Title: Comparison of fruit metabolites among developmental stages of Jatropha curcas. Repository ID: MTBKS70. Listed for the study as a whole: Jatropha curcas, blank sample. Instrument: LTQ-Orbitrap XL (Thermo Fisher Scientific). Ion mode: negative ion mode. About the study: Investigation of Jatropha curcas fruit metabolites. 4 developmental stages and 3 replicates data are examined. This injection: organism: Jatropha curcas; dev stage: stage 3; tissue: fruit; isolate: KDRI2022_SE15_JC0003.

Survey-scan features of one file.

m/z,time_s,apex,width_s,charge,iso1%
495.113,1393,1.0e6,9,1,22
491.045,1400,2.2e6,12,2,47
482.040,1400,1.5e6,12,2,40
983.098,1402,3.8e6,14,1,45
113.024,1409,1.3e6,127,-,-
394.107,1413,9.9e5,621,-,-
160.956,1416,1.9e6,96,-,-
179.056,1422,1.5e7,23,-,-
161.045,1422,3.5e6,14,-,-
417.212,1427,2.3e6,7,1,15
455.212,1432,1.7e6,7,1,19
179.056,1436,1.5e7,37,-,-
161.045,1436,3.5e6,83,-,-
921.098,1439,2.2e6,12,1,44
160.956,1441,1.7e6,9,-,-
101.024,1443,1.6e6,80,-,-
455.212,1445,1.7e6,9,1,16
335.040,1453,3.8e6,14,1,14
183.029,1453,1.5e6,11,1,7
979.066,1455,1.6e6,12,1,40
303.050,1460,8.8e5,11,1,14
161.045,1466,3.5e6,28,-,-
160.956,1469,1.9e6,32,-,-
755.108,1469,1.1e6,9,1,36
101.024,1473,1.4e6,18,-,-
179.056,1482,1.4e7,9,-,-
263.019,1482,1.3e6,11,1,11
697.139,1510,8.5e5,9,1,34
160.956,1519,2.1e6,66,-,-
179.056,1523,1.6e7,18,-,-
101.024,1523,1.6e6,51,-,-
161.045,1528,3.7e6,25,-,-
179.056,1542,1.6e7,25,-,-
345.170,1546,1.3e6,11,1,16
551.102,1553,5.1e6,9,1,20
160.956,1560,2.1e6,35,-,-
101.024,1560,1.6e6,30,-,-
161.045,1565,3.6e6,9,1,6
225.061,1570,2.8e7,407,1,7
179.056,1570,1.6e7,48,1,0
